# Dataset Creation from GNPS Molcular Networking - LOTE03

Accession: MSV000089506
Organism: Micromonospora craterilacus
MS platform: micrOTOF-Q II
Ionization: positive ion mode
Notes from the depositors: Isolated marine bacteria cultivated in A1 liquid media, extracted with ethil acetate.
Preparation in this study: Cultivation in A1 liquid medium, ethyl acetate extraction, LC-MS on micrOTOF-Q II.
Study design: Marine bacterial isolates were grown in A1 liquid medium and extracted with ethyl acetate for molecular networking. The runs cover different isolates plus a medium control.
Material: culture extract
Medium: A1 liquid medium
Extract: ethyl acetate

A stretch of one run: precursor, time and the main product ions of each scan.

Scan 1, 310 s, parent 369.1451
| Product m/z | height |
| ----- | ----- |
| 130.0701 | 17 |
| 265.0938 | 16 |
| 278.1164 | 26 |
| 281.1000 | 100 |
| 282.0899 | 61 |
| 283.1143 | 14 |
| 291.1097 | 19 |
| 351.1433 | 29 |
| 367.1423 | 39 |
| 369.1501 | 37 |

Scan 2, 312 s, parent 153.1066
| Product m/z | height |
| ----- | ----- |
| 95.0570 | 19 |
| 108.0726 | 21 |
| 110.0842 | 20 |
| 111.0894 | 29 |
| 115.0529 | 31 |
| 117.0632 | 17 |
| 120.0679 | 19 |
| 123.0939 | 100 |
| 124.0926 | 29 |
| 135.0919 | 77 |

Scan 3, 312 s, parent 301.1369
| Product m/z | height |
| ----- | ----- |
| 98.0618 | 9 |
| 130.0703 | 39 |
| 144.0853 | 15 |
| 145.0943 | 9 |
| 146.0644 | 13 |
| 158.0581 | 11 |
| 266.0876 | 9 |
| 274.1435 | 13 |
| 299.0894 | 17 |
| 301.1331 | 100 |

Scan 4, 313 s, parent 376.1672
| Product m/z | height |
| ----- | ----- |
| 103.0627 | 4 |
| 111.0538 | 5 |
| 118.0657 | 5 |
| 130.0670 | 100 |
| 131.0686 | 7 |
| 132.0737 | 6 |
| 158.0630 | 69 |
| 159.0780 | 11 |
| 160.0741 | 5 |
| 374.1629 | 4 |

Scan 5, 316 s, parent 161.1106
| Product m/z | height |
| ----- | ----- |
| 91.0525 | 15 |
| 115.0584 | 100 |
| 116.0666 | 15 |
| 117.0672 | 60 |
| 118.0695 | 10 |
| 120.0631 | 16 |
| 131.0723 | 8 |
| 142.0721 | 10 |
| 143.0738 | 12 |
| 144.0910 | 41 |

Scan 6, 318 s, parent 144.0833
| Product m/z | height |
| ----- | ----- |
| 89.0338 | 26 |
| 90.0474 | 12 |
| 112.0219 | 33 |
| 113.0339 | 100 |
| 115.0574 | 18 |
| 117.0627 | 14 |
| 126.0450 | 11 |
| 127.0385 | 11 |
| 128.0493 | 11 |
| 144.0831 | 28 |

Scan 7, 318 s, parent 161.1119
| Product m/z | height |
| ----- | ----- |
| 89.0348 | 27 |
| 102.0572 | 12 |
| 103.0477 | 13 |
| 115.0548 | 100 |
| 116.0581 | 15 |
| 117.0637 | 57 |
| 118.0652 | 14 |
| 143.0770 | 17 |
| 144.0776 | 28 |
| 145.0922 | 19 |

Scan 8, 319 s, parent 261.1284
| Product m/z | height |
| ----- | ----- |
| 91.0502 | 23 |
| 98.0582 | 9 |
| 103.0522 | 8 |
| 107.0504 | 100 |
| 108.0597 | 7 |
| 119.0472 | 7 |
| 123.0792 | 9 |
| 130.0708 | 5 |
| 136.0785 | 11 |
| 261.1256 | 26 |

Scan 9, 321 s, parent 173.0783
| Product m/z | height |
| ----- | ----- |
| 95.0553 | 4 |
| 101.0336 | 4 |
| 102.0477 | 100 |
| 103.0530 | 11 |
| 104.0496 | 6 |
| 128.0532 | 21 |
| 129.0534 | 30 |
| 130.0651 | 11 |
| 133.0605 | 5 |
| 144.0871 | 6 |

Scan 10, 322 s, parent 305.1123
| Product m/z | height |
| ----- | ----- |
| 97.0089 | 4 |
| 122.0779 | 4 |
| 123.0788 | 4 |
| 260.0967 | 4 |
| 277.1133 | 40 |
| 278.1203 | 9 |
| 279.1194 | 4 |
| 287.1350 | 5 |
| 303.1288 | 4 |
| 305.1123 | 100 |

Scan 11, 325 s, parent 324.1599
| Product m/z | height |
| ----- | ----- |
| 130.0836 | 5 |
| 217.9944 | 3 |
| 286.0813 | 3 |
| 288.1394 | 5 |
| 305.1126 | 7 |
| 306.1367 | 9 |
| 307.1647 | 4 |
| 314.0763 | 4 |
| 322.1528 | 13 |
| 324.1583 | 100 |

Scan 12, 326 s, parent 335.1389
| Product m/z | height |
| ----- | ----- |
| 127.1208 | 6 |
| 130.0671 | 100 |
| 131.0707 | 15 |
| 158.0642 | 19 |
| 159.0593 | 9 |
| 290.1309 | 8 |
| 315.1310 | 6 |
| 316.1376 | 9 |
| 318.1170 | 10 |
| 333.1246 | 26 |

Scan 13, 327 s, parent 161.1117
| Product m/z | height |
| ----- | ----- |
| 89.0326 | 14 |
| 91.0516 | 13 |
| 102.0421 | 12 |
| 115.0558 | 100 |
| 116.0580 | 29 |
| 117.0638 | 56 |
| 118.0623 | 9 |
| 129.0507 | 11 |
| 143.0750 | 10 |
| 144.0819 | 52 |

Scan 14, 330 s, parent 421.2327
| Product m/z | height |
| ----- | ----- |
| 107.0463 | 2 |
| 117.0735 | 16 |
| 118.0733 | 4 |
| 128.0653 | 2 |
| 143.0743 | 3 |
| 144.0852 | 100 |
| 145.0904 | 11 |
| 161.1066 | 2 |
| 287.1458 | 4 |
| 403.2072 | 2 |

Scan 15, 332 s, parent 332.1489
| Product m/z | height |
| ----- | ----- |
| 130.0664 | 34 |
| 144.0785 | 9 |
| 158.0690 | 14 |
| 159.0610 | 11 |
| 274.0916 | 10 |
| 297.1040 | 10 |
| 298.0926 | 20 |
| 313.2788 | 9 |
| 330.1248 | 16 |
| 332.1458 | 100 |

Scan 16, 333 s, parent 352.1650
| Product m/z | height |
| ----- | ----- |
| 109.0596 | 10 |
| 136.0626 | 18 |
| 144.0938 | 13 |
| 270.0717 | 10 |
| 271.0352 | 15 |
| 318.1005 | 13 |
| 333.1440 | 15 |
| 335.1538 | 16 |
| 350.1515 | 25 |
| 352.1651 | 100 |

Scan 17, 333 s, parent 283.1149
| Product m/z | height |
| ----- | ----- |
| 96.0346 | 25 |
| 105.0814 | 28 |
| 106.0581 | 29 |
| 130.0832 | 20 |
| 189.9020 | 21 |
| 254.0591 | 25 |
| 265.0953 | 78 |
| 266.0969 | 25 |
| 267.0994 | 33 |
| 281.1074 | 100 |

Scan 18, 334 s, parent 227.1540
| Product m/z | height |
| ----- | ----- |
| 86.0576 | 47 |
| 94.0603 | 27 |
| 97.0352 | 19 |
| 98.0580 | 37 |
| 105.0697 | 58 |
| 114.0909 | 100 |
| 124.0738 | 26 |
| 125.0734 | 62 |
| 129.0506 | 19 |
| 137.1169 | 19 |

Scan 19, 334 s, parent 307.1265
| Product m/z | height |
| ----- | ----- |
| 105.0665 | 5 |
| 107.0459 | 4 |
| 108.0740 | 4 |
| 123.0839 | 8 |
| 279.1269 | 21 |
| 280.1347 | 7 |
| 287.1448 | 5 |
| 289.1121 | 5 |
| 305.1473 | 58 |
| 307.1268 | 100 |

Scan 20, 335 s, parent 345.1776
| Product m/z | height |
| ----- | ----- |
| 95.0587 | 7 |
| 97.0623 | 7 |
| 257.1298 | 42 |
| 258.1366 | 26 |
| 261.1170 | 17 |
| 288.1114 | 9 |
| 327.1629 | 9 |
| 329.1346 | 15 |
| 343.1399 | 12 |
| 345.1801 | 100 |

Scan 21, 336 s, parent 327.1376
| Product m/z | height |
| ----- | ----- |
| 107.0471 | 100 |
| 114.0711 | 31 |
| 115.0656 | 21 |
| 130.0691 | 22 |
| 170.0762 | 22 |
| 282.1115 | 21 |
| 299.1326 | 44 |
| 311.0973 | 36 |
| 325.1163 | 81 |
| 327.1390 | 84 |

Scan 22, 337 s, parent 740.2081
| Product m/z | height |
| ----- | ----- |
| 323.1315 | 29 |
| 333.0560 | 73 |
| 362.0054 | 30 |
| 433.2401 | 30 |
| 461.1738 | 31 |
| 478.1055 | 33 |
| 479.1658 | 34 |
| 480.0904 | 100 |
| 482.1032 | 74 |
| 483.0813 | 46 |

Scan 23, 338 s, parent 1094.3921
| Product m/z | height |
| ----- | ----- |
| 333.0526 | 20 |
| 468.1105 | 12 |
| 574.1578 | 11 |
| 575.1633 | 100 |
| 576.1761 | 32 |
| 834.2733 | 19 |
| 835.2701 | 16 |
| 836.2557 | 12 |
| 852.2860 | 12 |
| 853.2811 | 13 |

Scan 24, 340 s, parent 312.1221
| Product m/z | height |
| ----- | ----- |
| 107.0504 | 32 |
| 130.0684 | 100 |
| 131.0669 | 30 |
| 139.1166 | 21 |
| 150.0838 | 43 |
| 158.0554 | 30 |
| 276.1161 | 20 |
| 293.1293 | 34 |
| 296.1015 | 21 |
| 310.1079 | 34 |

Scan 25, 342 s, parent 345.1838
| Product m/z | height |
| ----- | ----- |
| 107.0568 | 9 |
| 257.1284 | 70 |
| 258.1426 | 29 |
| 285.1712 | 6 |
| 286.1402 | 5 |
| 326.1487 | 5 |
| 327.1646 | 14 |
| 328.1416 | 5 |
| 343.1631 | 10 |
| 345.1832 | 100 |

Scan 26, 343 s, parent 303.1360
| Product m/z | height |
| ----- | ----- |
| 91.0474 | 5 |
| 98.0582 | 12 |
| 107.0527 | 8 |
| 261.1285 | 33 |
| 262.1275 | 7 |
| 285.1217 | 100 |
| 286.1267 | 24 |
| 287.1313 | 6 |
| 301.1350 | 7 |
| 303.1349 | 47 |

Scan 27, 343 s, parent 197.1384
| Product m/z | height |
| ----- | ----- |
| 92.0506 | 10 |
| 97.0603 | 14 |
| 98.0564 | 83 |
| 100.0751 | 100 |
| 108.0763 | 19 |
| 112.1094 | 17 |
| 113.0752 | 14 |
| 124.1125 | 73 |
| 125.1070 | 20 |
| 169.1379 | 33 |

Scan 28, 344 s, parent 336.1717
| Product m/z | height |
| ----- | ----- |
| 130.0693 | 25 |
| 136.0708 | 29 |
| 159.0790 | 16 |
| 259.1246 | 100 |
| 297.0714 | 15 |
| 300.1587 | 29 |
| 317.1379 | 18 |
| 318.1458 | 48 |
| 319.1550 | 31 |
| 334.1559 | 30 |

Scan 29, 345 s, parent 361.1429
| Product m/z | height |
| ----- | ----- |
| 115.0552 | 6 |
| 261.1270 | 6 |
| 286.1391 | 8 |
| 291.1355 | 9 |
| 304.1339 | 8 |
| 333.0528 | 13 |
| 343.1419 | 6 |
| 345.1410 | 10 |
| 359.1379 | 14 |
| 361.1426 | 100 |

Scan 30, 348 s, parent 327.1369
| Product m/z | height |
| ----- | ----- |
| 91.0500 | 21 |
| 98.0570 | 19 |
| 107.0522 | 100 |
| 136.0702 | 21 |
| 299.1351 | 30 |
| 307.1084 | 38 |
| 309.1475 | 21 |
| 310.1314 | 19 |
| 325.1255 | 55 |
| 327.1409 | 86 |

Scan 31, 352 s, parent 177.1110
| Product m/z | height |
| ----- | ----- |
| 97.0644 | 7 |
| 102.0473 | 29 |
| 103.0515 | 97 |
| 104.0570 | 18 |
| 114.0131 | 5 |
| 116.0704 | 5 |
| 120.0684 | 9 |
| 129.0546 | 8 |
| 130.0662 | 100 |
| 131.0775 | 16 |

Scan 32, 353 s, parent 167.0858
| Product m/z | height |
| ----- | ----- |
| 91.0511 | 33 |
| 92.0494 | 26 |
| 93.0547 | 30 |
| 94.0640 | 36 |
| 103.0587 | 40 |
| 104.0607 | 28 |
| 107.0571 | 73 |
| 108.0722 | 37 |
| 121.0666 | 100 |
| 122.0841 | 53 |

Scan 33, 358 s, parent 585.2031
| Product m/z | height |
| ----- | ----- |
| 323.0933 | 12 |
| 352.1595 | 24 |
| 389.0775 | 100 |
| 390.0766 | 24 |
| 407.1063 | 77 |
| 408.1152 | 26 |
| 430.1068 | 56 |
| 431.1196 | 22 |
| 432.1080 | 14 |
| 471.1200 | 13 |

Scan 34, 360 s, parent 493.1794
| Product m/z | height |
| ----- | ----- |
| 257.1090 | 26 |
| 295.1033 | 25 |
| 297.0528 | 65 |
| 315.0654 | 42 |
| 338.0905 | 64 |
| 418.1811 | 43 |
| 465.1895 | 100 |
| 477.2195 | 47 |
| 488.2087 | 47 |
| 491.1836 | 23 |

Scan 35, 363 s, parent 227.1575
| Product m/z | height |
| ----- | ----- |
| 113.0736 | 56 |
| 114.0793 | 25 |
| 115.0566 | 100 |
| 124.1076 | 10 |
| 128.0539 | 16 |
| 154.0676 | 60 |
| 155.0797 | 22 |
| 181.0826 | 21 |
| 182.0918 | 22 |
| 211.0916 | 20 |

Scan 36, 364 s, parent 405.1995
| Product m/z | height |
| ----- | ----- |
| 98.0574 | 25 |
| 121.0639 | 17 |
| 257.0997 | 16 |
| 272.1306 | 14 |
| 317.1369 | 22 |
| 340.1308 | 16 |
| 345.1654 | 67 |
| 346.1552 | 100 |
| 387.1940 | 17 |
| 403.1801 | 26 |

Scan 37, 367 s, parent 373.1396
| Product m/z | height |
| ----- | ----- |
| 103.0481 | 47 |
| 121.0689 | 77 |
| 283.1082 | 78 |
| 298.1058 | 29 |
| 299.1192 | 29 |
| 316.1460 | 100 |
| 327.2029 | 34 |
| 354.1432 | 31 |
| 355.1408 | 31 |
| 358.1534 | 53 |

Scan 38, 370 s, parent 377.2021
| Product m/z | height |
| ----- | ----- |
| 103.0549 | 21 |
| 121.0654 | 100 |
| 122.0688 | 18 |
| 257.1117 | 10 |
| 259.1222 | 61 |
| 306.1567 | 12 |
| 318.1606 | 82 |
| 319.1626 | 23 |
| 358.1570 | 20 |
| 359.1658 | 8 |

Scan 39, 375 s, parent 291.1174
| Product m/z | height |
| ----- | ----- |
| 103.0538 | 13 |
| 110.0622 | 24 |
| 121.0697 | 9 |
| 130.0656 | 24 |
| 132.0744 | 4 |
| 143.0817 | 5 |
| 144.0776 | 5 |
| 274.1220 | 15 |
| 289.1415 | 4 |
| 291.1144 | 100 |

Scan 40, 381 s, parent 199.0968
| Product m/z | height |
| ----- | ----- |
| 103.0510 | 29 |
| 121.0661 | 15 |
| 126.0465 | 20 |
| 127.0561 | 100 |
| 128.0544 | 53 |
| 129.0500 | 32 |
| 146.0640 | 18 |
| 154.0668 | 48 |
| 155.0653 | 56 |
| 181.0798 | 38 |

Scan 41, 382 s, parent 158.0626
| Product m/z | height |
| ----- | ----- |
| 98.0945 | 23 |
| 102.0437 | 74 |
| 103.0511 | 38 |
| 118.0581 | 15 |
| 130.0608 | 100 |
| 130.1663 | 12 |

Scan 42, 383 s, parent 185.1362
| Product m/z | height |
| ----- | ----- |
| 93.0684 | 13 |
| 94.0335 | 13 |
| 101.0226 | 18 |
| 101.0732 | 13 |
| 102.1009 | 15 |
| 103.0428 | 24 |
| 109.0828 | 13 |
| 112.1103 | 100 |
| 114.0902 | 58 |
| 118.0688 | 15 |

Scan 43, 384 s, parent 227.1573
| Product m/z | height |
| ----- | ----- |
| 86.0578 | 23 |
| 94.0646 | 11 |
| 96.0466 | 10 |
| 97.0480 | 8 |
| 98.0443 | 15 |
| 114.0670 | 100 |
| 124.1125 | 16 |
| 136.1161 | 41 |
| 143.0853 | 15 |
| 153.1419 | 23 |

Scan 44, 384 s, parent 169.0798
| Product m/z | height |
| ----- | ----- |
| 89.0340 | 5 |
| 113.0386 | 4 |
| 114.0459 | 6 |
| 115.0556 | 100 |
| 116.0575 | 15 |
| 117.0572 | 3 |
| 140.0544 | 4 |
| 141.0582 | 5 |
| 169.0799 | 13 |

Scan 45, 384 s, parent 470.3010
| Product m/z | height |
| ----- | ----- |
| 114.0868 | 17 |
| 124.1133 | 5 |
| 126.1336 | 3 |
| 130.0663 | 100 |
| 131.0732 | 5 |
| 132.0822 | 2 |
| 153.1375 | 6 |
| 227.1432 | 12 |
| 244.1075 | 2 |

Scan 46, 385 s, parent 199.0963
| Product m/z | height |
| ----- | ----- |
| 103.0526 | 16 |
| 126.0465 | 37 |
| 127.0552 | 100 |
| 128.0536 | 75 |
| 129.0507 | 28 |
| 146.0644 | 20 |
| 153.0594 | 16 |
| 154.0703 | 64 |
| 155.0645 | 86 |
| 181.0825 | 46 |

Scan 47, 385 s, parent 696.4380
| Product m/z | height |
| ----- | ----- |
| 153.1426 | 8 |
| 181.1415 | 10 |
| 227.1571 | 15 |
| 228.1556 | 2 |
| 453.2770 | 100 |
| 454.2800 | 34 |
| 455.2798 | 5 |

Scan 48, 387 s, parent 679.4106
| Product m/z | height |
| ----- | ----- |
| 396.1298 | 18 |
| 434.1717 | 37 |
| 451.0514 | 17 |
| 452.0625 | 39 |
| 452.1631 | 24 |
| 453.2691 | 100 |
| 454.0930 | 17 |
| 454.2796 | 40 |
| 470.0754 | 24 |
| 495.2634 | 17 |

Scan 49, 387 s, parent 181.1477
| Product m/z | height |
| ----- | ----- |
| 91.0519 | 29 |
| 92.0568 | 3 |
| 93.0628 | 9 |
| 94.0617 | 19 |
| 102.0445 | 11 |
| 103.0553 | 28 |
| 104.0523 | 6 |
| 121.0664 | 100 |
| 122.0693 | 16 |
| 126.0516 | 3 |

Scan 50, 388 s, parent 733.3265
| Product m/z | height |
| ----- | ----- |
| 299.0708 | 14 |
| 322.0944 | 11 |
| 463.1498 | 7 |
| 505.1911 | 7 |
| 506.1845 | 100 |
| 507.1953 | 80 |
| 508.1935 | 18 |
| 524.1976 | 43 |
| 525.1980 | 15 |
| 548.2277 | 16 |

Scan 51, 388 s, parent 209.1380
| Product m/z | height |
| ----- | ----- |
| 91.0448 | 16 |
| 92.0188 | 16 |
| 94.0585 | 14 |
| 98.0546 | 42 |
| 99.0877 | 18 |
| 103.0564 | 16 |
| 104.0523 | 15 |
| 107.0895 | 13 |
| 115.0576 | 100 |
| 142.0709 | 18 |

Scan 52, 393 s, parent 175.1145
| Product m/z | height |
| ----- | ----- |
| 102.0427 | 22 |
| 103.0518 | 100 |
| 107.0592 | 8 |
| 108.0495 | 8 |
| 117.0843 | 9 |
| 128.0484 | 8 |
| 130.0619 | 72 |
| 131.1011 | 11 |
| 144.0799 | 17 |
| 157.0691 | 9 |

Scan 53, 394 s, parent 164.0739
| Product m/z | height |
| ----- | ----- |
| 95.0341 | 100 |
| 103.0556 | 40 |
| 105.0719 | 60 |
| 107.0477 | 22 |
| 108.0790 | 26 |
| 109.0725 | 19 |
| 120.0428 | 50 |
| 122.0822 | 19 |
| 146.0514 | 22 |
| 147.0952 | 19 |

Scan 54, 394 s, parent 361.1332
| Product m/z | height |
| ----- | ----- |
| 130.0637 | 26 |
| 267.1047 | 24 |
| 271.1055 | 100 |
| 302.1303 | 24 |
| 303.1235 | 15 |
| 325.1271 | 16 |
| 342.1094 | 16 |
| 343.1638 | 34 |
| 344.1380 | 35 |
| 359.1339 | 23 |

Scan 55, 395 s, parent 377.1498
| Product m/z | height |
| ----- | ----- |
| 130.0669 | 15 |
| 131.0703 | 2 |
| 146.0515 | 2 |
| 158.0609 | 8 |
| 283.1168 | 8 |
| 285.1143 | 2 |
| 358.1770 | 1 |
| 359.1436 | 3 |
| 375.1364 | 4 |
| 377.1516 | 100 |

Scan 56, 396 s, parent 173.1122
| Product m/z | height |
| ----- | ----- |
| 91.0537 | 12 |
| 93.0510 | 12 |
| 96.0421 | 12 |
| 103.0530 | 46 |
| 115.0502 | 31 |
| 116.0570 | 18 |
| 117.0628 | 29 |
| 130.0610 | 35 |
| 144.0815 | 100 |
| 145.0800 | 14 |

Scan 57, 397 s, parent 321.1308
| Product m/z | height |
| ----- | ----- |
| 108.0458 | 11 |
| 130.0680 | 89 |
| 146.0660 | 12 |
| 158.0648 | 21 |
| 275.1181 | 19 |
| 301.0913 | 13 |
| 302.1421 | 13 |
| 303.1060 | 22 |
| 319.1710 | 13 |
| 321.1301 | 100 |

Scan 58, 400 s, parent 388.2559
| Product m/z | height |
| ----- | ----- |
| 133.0867 | 25 |
| 281.1032 | 19 |
| 282.1135 | 23 |
| 283.1223 | 74 |
| 284.1304 | 23 |
| 342.1647 | 38 |
| 343.1587 | 24 |
| 344.1582 | 26 |
| 371.2283 | 100 |
| 372.2078 | 25 |

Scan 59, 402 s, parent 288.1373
| Product m/z | height |
| ----- | ----- |
| 103.0556 | 15 |
| 107.0636 | 4 |
| 115.0546 | 5 |
| 130.0668 | 100 |
| 131.0705 | 15 |
| 132.0848 | 4 |
| 269.0883 | 10 |
| 270.1020 | 4 |
| 272.0832 | 4 |
| 286.1481 | 5 |

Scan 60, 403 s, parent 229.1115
| Product m/z | height |
| ----- | ----- |
| 98.0571 | 23 |
| 100.0747 | 11 |
| 115.0539 | 32 |
| 116.0631 | 9 |
| 117.0670 | 30 |
| 125.0723 | 100 |
| 126.0768 | 11 |
| 143.0768 | 22 |
| 144.0855 | 32 |
| 181.1029 | 36 |

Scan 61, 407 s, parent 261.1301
| Product m/z | height |
| ----- | ----- |
| 91.0502 | 14 |
| 98.0461 | 4 |
| 102.0440 | 3 |
| 103.0547 | 77 |
| 104.0584 | 7 |
| 105.0690 | 3 |
| 107.0509 | 5 |
| 115.0573 | 3 |
| 120.0821 | 100 |
| 121.0850 | 11 |

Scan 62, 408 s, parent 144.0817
| Product m/z | height |
| ----- | ----- |
| 91.0466 | 23 |
| 98.0017 | 21 |
| 112.0205 | 70 |
| 113.0349 | 100 |
| 115.0580 | 56 |
| 117.0607 | 23 |

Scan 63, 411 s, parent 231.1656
| Product m/z | height |
| ----- | ----- |
| 91.0508 | 17 |
| 100.0740 | 29 |
| 103.0531 | 16 |
| 115.0546 | 96 |
| 116.0594 | 28 |
| 117.0646 | 83 |
| 118.0680 | 14 |
| 143.0762 | 37 |
| 144.0844 | 100 |
| 145.0845 | 12 |

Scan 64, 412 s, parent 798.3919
| Product m/z | height |
| ----- | ----- |
| 120.0825 | 5 |
| 261.1248 | 100 |
| 262.1276 | 24 |
| 263.1313 | 2 |
| 521.2460 | 29 |
| 522.2497 | 20 |
| 523.2516 | 3 |

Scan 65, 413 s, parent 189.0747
| Product m/z | height |
| ----- | ----- |
| 89.0332 | 69 |
| 91.0642 | 9 |
| 103.0544 | 16 |
| 105.0413 | 9 |
| 115.0615 | 9 |
| 116.0525 | 100 |
| 117.0590 | 13 |
| 128.0483 | 22 |
| 131.0562 | 8 |
| 172.0436 | 33 |

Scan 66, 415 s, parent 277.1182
| Product m/z | height |
| ----- | ----- |
| 91.0506 | 60 |
| 100.0743 | 36 |
| 115.0580 | 36 |
| 117.0700 | 43 |
| 121.0297 | 32 |
| 130.0661 | 38 |
| 144.0777 | 58 |
| 261.1223 | 33 |
| 275.1764 | 96 |
| 277.1208 | 100 |

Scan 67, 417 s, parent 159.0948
| Product m/z | height |
| ----- | ----- |
| 89.0371 | 55 |
| 102.0463 | 83 |
| 103.0516 | 42 |
| 115.0676 | 100 |
| 117.0615 | 54 |
| 120.0499 | 36 |
| 122.1581 | 4 |
| 130.0699 | 41 |
| 144.0701 | 31 |

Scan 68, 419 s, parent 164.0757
| Product m/z | height |
| ----- | ----- |
| 91.0517 | 5 |
| 95.0346 | 100 |
| 96.0403 | 21 |
| 108.0475 | 24 |
| 117.0575 | 9 |
| 120.0440 | 35 |
| 121.0555 | 12 |
| 122.0586 | 7 |
| 149.0455 | 5 |
| 164.0737 | 13 |

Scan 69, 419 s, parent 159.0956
| Product m/z | height |
| ----- | ----- |
| 95.0274 | 39 |
| 101.0028 | 34 |
| 102.0475 | 45 |
| 103.0523 | 100 |
| 104.0547 | 78 |
| 115.0554 | 42 |
| 117.0980 | 50 |
| 128.0517 | 33 |
| 130.0780 | 93 |
| 132.0775 | 26 |

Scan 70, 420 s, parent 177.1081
| Product m/z | height |
| ----- | ----- |
| 91.0498 | 37 |
| 102.0476 | 43 |
| 103.0569 | 99 |
| 104.0543 | 59 |
| 105.0681 | 31 |
| 116.0636 | 30 |
| 117.0565 | 73 |
| 118.0617 | 30 |
| 130.0662 | 100 |
| 131.0666 | 37 |

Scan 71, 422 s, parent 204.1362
| Product m/z | height |
| ----- | ----- |
| 92.0208 | 4 |
| 94.0377 | 2 |
| 109.0510 | 4 |
| 119.0362 | 37 |
| 120.0403 | 3 |
| 136.0648 | 100 |
| 137.0612 | 11 |
| 148.0643 | 7 |

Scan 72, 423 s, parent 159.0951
| Product m/z | height |
| ----- | ----- |
| 102.0437 | 35 |
| 103.0566 | 79 |
| 104.0438 | 63 |
| 114.0396 | 42 |
| 115.0537 | 100 |
| 116.0467 | 27 |
| 117.0644 | 57 |
| 130.0610 | 63 |
| 132.0439 | 54 |
| 142.0840 | 25 |

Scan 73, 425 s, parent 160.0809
| Product m/z | height |
| ----- | ----- |
| 89.0379 | 49 |
| 91.0522 | 46 |
| 102.0436 | 37 |
| 103.0482 | 74 |
| 115.0536 | 100 |
| 117.0619 | 77 |
| 118.0630 | 82 |
| 130.0682 | 38 |
| 132.0730 | 38 |
| 142.0738 | 50 |

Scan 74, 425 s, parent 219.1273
| Product m/z | height |
| ----- | ----- |
| 104.0505 | 31 |
| 115.0554 | 78 |
| 116.0533 | 26 |
| 117.0586 | 100 |
| 118.0642 | 25 |
| 130.0670 | 48 |
| 131.0669 | 18 |
| 132.0641 | 60 |
| 159.0967 | 38 |
| 160.0826 | 92 |

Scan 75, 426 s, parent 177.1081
| Product m/z | height |
| ----- | ----- |
| 89.0352 | 24 |
| 93.0564 | 23 |
| 103.0539 | 27 |
| 104.0462 | 54 |
| 106.0640 | 26 |
| 115.0564 | 100 |
| 116.0523 | 27 |
| 117.0574 | 68 |
| 118.0669 | 32 |
| 132.0611 | 25 |

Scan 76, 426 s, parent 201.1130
| Product m/z | height |
| ----- | ----- |
| 103.0540 | 53 |
| 104.0529 | 44 |
| 115.0560 | 81 |
| 116.0621 | 16 |
| 117.0563 | 93 |
| 130.0678 | 100 |
| 131.0699 | 36 |
| 132.0762 | 21 |
| 136.0727 | 16 |
| 159.0915 | 34 |

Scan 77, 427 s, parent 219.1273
| Product m/z | height |
| ----- | ----- |
| 104.0499 | 31 |
| 115.0557 | 78 |
| 116.0527 | 29 |
| 117.0585 | 100 |
| 118.0640 | 23 |
| 130.0669 | 46 |
| 131.0673 | 18 |
| 132.0611 | 40 |
| 159.0969 | 22 |
| 160.0822 | 51 |

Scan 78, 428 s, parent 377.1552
| Product m/z | height |
| ----- | ----- |
| 130.0652 | 8 |
| 158.0659 | 3 |
| 216.0929 | 3 |
| 317.1415 | 2 |
| 319.1384 | 3 |
| 341.0949 | 5 |
| 345.1328 | 53 |
| 346.1354 | 11 |
| 359.1182 | 2 |
| 377.1600 | 100 |

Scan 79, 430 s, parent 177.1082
| Product m/z | height |
| ----- | ----- |
| 89.0368 | 25 |
| 91.0537 | 23 |
| 103.0462 | 28 |
| 104.0522 | 40 |
| 115.0532 | 100 |
| 116.0553 | 32 |
| 117.0587 | 83 |
| 118.0596 | 52 |
| 132.0456 | 24 |
| 160.0752 | 27 |

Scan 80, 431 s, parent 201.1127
| Product m/z | height |
| ----- | ----- |
| 103.0555 | 41 |
| 104.0495 | 25 |
| 105.0725 | 24 |
| 115.0528 | 72 |
| 116.0553 | 19 |
| 117.0580 | 100 |
| 118.0656 | 22 |
| 130.0690 | 43 |
| 131.0646 | 34 |
| 132.0800 | 24 |

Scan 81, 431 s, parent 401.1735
| Product m/z | height |
| ----- | ----- |
| 106.0665 | 6 |
| 110.0628 | 6 |
| 253.1050 | 2 |
| 281.0940 | 2 |
| 296.1169 | 3 |
| 297.1237 | 2 |
| 313.1175 | 13 |
| 314.1264 | 5 |
| 383.1692 | 4 |
| 401.1746 | 100 |

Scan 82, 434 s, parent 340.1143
| Product m/z | height |
| ----- | ----- |
| 103.0482 | 65 |
| 120.0455 | 30 |
| 130.0656 | 50 |
| 136.0641 | 100 |
| 261.1487 | 31 |
| 320.1373 | 32 |
| 322.1269 | 42 |
| 323.1607 | 32 |
| 324.0880 | 49 |
| 338.1671 | 87 |

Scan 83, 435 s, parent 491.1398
| Product m/z | height |
| ----- | ----- |
| 261.1327 | 60 |
| 272.1219 | 85 |
| 273.1214 | 61 |
| 299.1162 | 34 |
| 358.1551 | 38 |
| 378.1632 | 61 |
| 457.2310 | 43 |
| 473.2126 | 38 |
| 475.2304 | 100 |
| 489.2085 | 43 |

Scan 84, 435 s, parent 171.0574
| Product m/z | height |
| ----- | ----- |
| 89.0348 | 36 |
| 97.0024 | 21 |
| 99.0156 | 13 |
| 112.0151 | 38 |
| 114.0246 | 12 |
| 115.0517 | 48 |
| 116.0562 | 21 |
| 117.0561 | 21 |
| 126.0364 | 100 |
| 129.0524 | 15 |

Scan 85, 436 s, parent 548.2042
| Product m/z | height |
| ----- | ----- |
| 120.0848 | 56 |
| 261.1255 | 100 |
| 273.0940 | 29 |
| 288.0934 | 28 |
| 289.1194 | 36 |
| 291.2422 | 35 |
| 329.1200 | 29 |
| 333.0724 | 42 |
| 356.0732 | 42 |
| 389.1752 | 27 |

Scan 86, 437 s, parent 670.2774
| Product m/z | height |
| ----- | ----- |
| 120.0833 | 61 |
| 261.1154 | 100 |
| 280.1043 | 94 |
| 299.0670 | 57 |
| 317.0879 | 51 |
| 327.1381 | 27 |
| 391.1489 | 26 |
| 410.1367 | 62 |
| 412.1758 | 37 |
| 668.2570 | 26 |

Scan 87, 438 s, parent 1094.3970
| Product m/z | height |
| ----- | ----- |
| 315.0452 | 35 |
| 316.0514 | 23 |
| 483.0960 | 36 |
| 574.1566 | 26 |
| 592.1657 | 26 |
| 610.1801 | 46 |
| 834.2900 | 57 |
| 835.2815 | 33 |
| 852.2804 | 100 |
| 853.2858 | 62 |

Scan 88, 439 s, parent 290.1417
| Product m/z | height |
| ----- | ----- |
| 103.0521 | 5 |
| 115.0514 | 3 |
| 130.0699 | 47 |
| 131.0640 | 7 |
| 146.0546 | 4 |
| 158.1198 | 3 |
| 271.1328 | 4 |
| 272.1184 | 6 |
| 274.1137 | 3 |
| 290.1413 | 100 |

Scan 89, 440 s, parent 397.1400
| Product m/z | height |
| ----- | ----- |
| 106.0684 | 46 |
| 132.0844 | 23 |
| 261.1180 | 100 |
| 268.0925 | 23 |
| 273.0269 | 28 |
| 297.1249 | 35 |
| 359.1185 | 28 |
| 379.1621 | 50 |
| 381.1721 | 34 |
| 395.1849 | 57 |

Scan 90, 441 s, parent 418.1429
| Product m/z | height |
| ----- | ----- |
| 130.0678 | 80 |
| 319.0749 | 51 |
| 322.1139 | 36 |
| 328.1461 | 66 |
| 354.1372 | 52 |
| 359.1370 | 40 |
| 400.1656 | 40 |
| 401.0912 | 37 |
| 402.1745 | 60 |
| 416.1734 | 100 |

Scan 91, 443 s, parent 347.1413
| Product m/z | height |
| ----- | ----- |
| 130.1612 | 75 |
| 132.0784 | 43 |
| 158.0880 | 26 |
| 262.0977 | 28 |
| 273.0907 | 26 |
| 274.1025 | 30 |
| 275.7172 | 26 |
| 307.1133 | 37 |
| 329.1287 | 100 |
| 345.1396 | 39 |

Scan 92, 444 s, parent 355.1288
| Product m/z | height |
| ----- | ----- |
| 130.0752 | 23 |
| 132.0447 | 20 |
| 136.0644 | 22 |
| 273.0426 | 100 |
| 274.0365 | 26 |
| 291.0415 | 52 |
| 309.1678 | 48 |
| 319.1840 | 21 |
| 337.1505 | 25 |
| 353.1449 | 29 |

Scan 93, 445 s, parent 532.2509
| Product m/z | height |
| ----- | ----- |
| 270.0926 | 20 |
| 312.1299 | 22 |
| 314.1427 | 25 |
| 315.1423 | 48 |
| 316.0776 | 100 |
| 317.1045 | 17 |
| 360.1596 | 15 |
| 444.1866 | 18 |
| 474.2419 | 21 |
| 532.2512 | 80 |

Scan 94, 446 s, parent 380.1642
| Product m/z | height |
| ----- | ----- |
| 130.0680 | 72 |
| 144.0989 | 76 |
| 160.0677 | 67 |
| 272.1280 | 67 |
| 307.0970 | 63 |
| 349.1377 | 100 |
| 361.1638 | 77 |
| 362.1548 | 66 |
| 364.1296 | 98 |
| 378.1541 | 92 |

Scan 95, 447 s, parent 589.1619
| Product m/z | height |
| ----- | ----- |
| 298.0847 | 45 |
| 355.1841 | 13 |
| 370.1672 | 18 |
| 371.0454 | 17 |
| 371.1437 | 18 |
| 372.1530 | 26 |
| 373.1586 | 33 |
| 389.0615 | 30 |
| 475.1702 | 100 |
| 476.1694 | 37 |

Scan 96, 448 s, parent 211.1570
| Product m/z | height |
| ----- | ----- |
| 97.0707 | 15 |
| 98.0546 | 69 |
| 110.0636 | 13 |
| 112.0260 | 18 |
| 114.0928 | 100 |
| 115.0554 | 11 |
| 125.0754 | 20 |
| 126.0766 | 11 |
| 138.1257 | 28 |
| 154.0745 | 24 |

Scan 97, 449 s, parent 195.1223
| Product m/z | height |
| ----- | ----- |
| 94.0613 | 22 |
| 95.0586 | 13 |
| 107.0610 | 41 |
| 108.0736 | 33 |
| 109.0742 | 12 |
| 121.0784 | 93 |
| 122.0852 | 40 |
| 123.0936 | 88 |
| 135.0937 | 17 |
| 149.1121 | 100 |

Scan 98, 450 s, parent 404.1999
| Product m/z | height |
| ----- | ----- |
| 130.0713 | 100 |
| 131.0671 | 50 |
| 158.0611 | 50 |
| 159.0776 | 49 |
| 329.0604 | 33 |
| 346.1523 | 28 |
| 368.1375 | 29 |
| 386.1613 | 44 |
| 388.1597 | 36 |
| 402.2026 | 79 |

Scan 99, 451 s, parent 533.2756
| Product m/z | height |
| ----- | ----- |
| 156.0824 | 9 |
| 271.1203 | 11 |
| 273.1164 | 6 |
| 297.1310 | 10 |
| 314.1440 | 9 |
| 315.1401 | 23 |
| 444.1904 | 16 |
| 474.2444 | 87 |
| 475.2465 | 22 |
| 533.2734 | 100 |

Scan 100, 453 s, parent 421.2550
| Product m/z | height |
| ----- | ----- |
| 98.0599 | 20 |
| 114.0954 | 100 |
| 130.0653 | 24 |
| 138.1320 | 30 |
| 154.0792 | 27 |
| 211.1472 | 25 |
| 289.1343 | 11 |
| 362.2008 | 15 |
| 403.2110 | 20 |
| 404.1724 | 14 |

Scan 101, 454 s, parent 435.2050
| Product m/z | height |
| ----- | ----- |
| 118.0734 | 27 |
| 130.0670 | 35 |
| 132.0733 | 52 |
| 142.0742 | 24 |
| 159.0894 | 46 |
| 160.0772 | 100 |
| 316.1495 | 31 |
| 376.1956 | 41 |
| 417.1977 | 54 |
| 433.1939 | 30 |

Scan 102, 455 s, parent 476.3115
| Product m/z | height |
| ----- | ----- |
| 257.0696 | 16 |
| 277.0993 | 82 |
| 278.1086 | 69 |
| 279.1012 | 13 |
| 300.1340 | 13 |
| 361.1179 | 14 |
| 417.1805 | 17 |
| 459.2742 | 100 |
| 460.2840 | 19 |
| 474.1832 | 17 |

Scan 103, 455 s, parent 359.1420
| Product m/z | height |
| ----- | ----- |
| 103.0548 | 35 |
| 130.0627 | 29 |
| 299.1258 | 100 |
| 300.1330 | 40 |
| 301.1539 | 26 |
| 315.1800 | 29 |
| 340.1714 | 33 |
| 342.1286 | 41 |
| 343.1186 | 29 |
| 357.1620 | 59 |

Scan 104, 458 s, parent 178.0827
| Product m/z | height |
| ----- | ----- |
| 103.0536 | 22 |
| 104.0515 | 73 |
| 115.0534 | 100 |
| 116.0540 | 41 |
| 117.0587 | 88 |
| 118.0625 | 43 |
| 121.0653 | 22 |
| 130.0686 | 32 |
| 132.0685 | 42 |
| 160.0771 | 20 |

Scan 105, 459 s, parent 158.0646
| Product m/z | height |
| ----- | ----- |
| 89.0212 | 18 |
| 95.0822 | 24 |
| 103.0503 | 75 |
| 104.0589 | 22 |
| 115.0622 | 23 |
| 117.0533 | 19 |
| 130.0677 | 100 |
| 131.0701 | 19 |
| 132.0870 | 14 |
| 142.0674 | 18 |

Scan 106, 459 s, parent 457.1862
| Product m/z | height |
| ----- | ----- |
| 261.1209 | 29 |
| 271.1053 | 17 |
| 326.1056 | 20 |
| 369.1874 | 21 |
| 380.1718 | 20 |
| 381.1654 | 18 |
| 438.1629 | 23 |
| 441.1367 | 25 |
| 455.2216 | 68 |
| 457.1917 | 100 |

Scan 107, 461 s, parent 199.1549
| Product m/z | height |
| ----- | ----- |
| 96.0638 | 7 |
| 100.0738 | 44 |
| 104.0468 | 6 |
| 115.0573 | 8 |
| 117.0613 | 15 |
| 126.1261 | 100 |
| 127.1332 | 14 |
| 128.9503 | 9 |
| 132.0929 | 7 |
| 154.1227 | 12 |

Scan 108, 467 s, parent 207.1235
| Product m/z | height |
| ----- | ----- |
| 91.0531 | 13 |
| 98.0542 | 24 |
| 103.0530 | 100 |
| 104.0519 | 17 |
| 105.0622 | 15 |
| 106.0658 | 32 |
| 114.0517 | 23 |
| 120.0841 | 18 |
| 130.0700 | 77 |
| 148.0736 | 17 |

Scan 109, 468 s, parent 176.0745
| Product m/z | height |
| ----- | ----- |
| 91.0466 | 39 |
| 92.0440 | 43 |
| 101.0458 | 22 |
| 103.0501 | 100 |
| 111.0718 | 20 |
| 115.0495 | 31 |
| 116.0418 | 24 |
| 117.0505 | 19 |
| 118.0573 | 27 |
| 160.0827 | 21 |

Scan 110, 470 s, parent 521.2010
| Product m/z | height |
| ----- | ----- |
| 267.0728 | 13 |
| 285.1247 | 100 |
| 286.1236 | 16 |
| 294.1012 | 13 |
| 311.0836 | 26 |
| 312.1293 | 24 |
| 329.0916 | 42 |
| 352.1012 | 18 |
| 493.2198 | 38 |
| 521.2018 | 67 |

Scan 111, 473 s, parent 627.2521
| Product m/z | height |
| ----- | ----- |
| 283.0815 | 27 |
| 301.0860 | 16 |
| 324.1044 | 20 |
| 372.1176 | 100 |
| 373.1097 | 28 |
| 413.1422 | 28 |
| 417.1154 | 83 |
| 418.1176 | 20 |
| 492.1986 | 19 |
| 493.2144 | 21 |

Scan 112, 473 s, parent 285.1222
| Product m/z | height |
| ----- | ----- |
| 91.0447 | 5 |
| 105.0684 | 5 |
| 109.0709 | 5 |
| 167.0688 | 4 |
| 256.0997 | 7 |
| 267.1117 | 69 |
| 268.1106 | 82 |
| 269.1201 | 26 |
| 283.1505 | 17 |
| 285.1254 | 100 |

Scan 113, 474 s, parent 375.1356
| Product m/z | height |
| ----- | ----- |
| 130.0710 | 8 |
| 143.0776 | 7 |
| 144.0828 | 6 |
| 277.1039 | 7 |
| 289.0984 | 8 |
| 290.1065 | 6 |
| 304.1106 | 8 |
| 357.1288 | 12 |
| 373.1593 | 10 |
| 375.1378 | 100 |

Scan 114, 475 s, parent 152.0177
| Product m/z | height |
| ----- | ----- |
| 94.9995 | 12 |
| 96.0601 | 17 |
| 98.0143 | 13 |
| 99.0115 | 12 |
| 107.0511 | 100 |
| 110.0568 | 10 |
| 124.0156 | 15 |
| 125.0090 | 17 |
| 126.0065 | 13 |
| 152.0196 | 60 |

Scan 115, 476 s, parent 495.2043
| Product m/z | height |
| ----- | ----- |
| 129.0605 | 4 |
| 130.0696 | 6 |
| 276.0912 | 3 |
| 277.0985 | 45 |
| 278.1067 | 100 |
| 279.1089 | 14 |
| 285.1182 | 2 |
| 287.1017 | 3 |
| 359.1633 | 3 |

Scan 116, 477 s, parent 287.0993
| Product m/z | height |
| ----- | ----- |
| 115.0525 | 62 |
| 117.0610 | 26 |
| 130.0702 | 21 |
| 144.0943 | 23 |
| 267.1728 | 95 |
| 268.1187 | 100 |
| 269.1522 | 58 |
| 270.1322 | 43 |
| 271.1391 | 25 |
| 285.1467 | 48 |

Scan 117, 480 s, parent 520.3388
| Product m/z | height |
| ----- | ----- |
| 287.1039 | 100 |
| 288.1144 | 44 |
| 289.1078 | 33 |
| 300.1241 | 37 |
| 301.1502 | 38 |
| 302.1472 | 47 |
| 303.1216 | 33 |
| 311.1061 | 33 |
| 503.2991 | 44 |
| 518.2355 | 60 |

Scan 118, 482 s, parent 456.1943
| Product m/z | height |
| ----- | ----- |
| 259.1018 | 4 |
| 260.1124 | 9 |
| 319.1492 | 100 |
| 320.1485 | 16 |
| 321.1414 | 5 |
| 369.1288 | 4 |
| 380.1774 | 8 |
| 398.1829 | 6 |
| 454.1943 | 7 |
| 456.1978 | 15 |
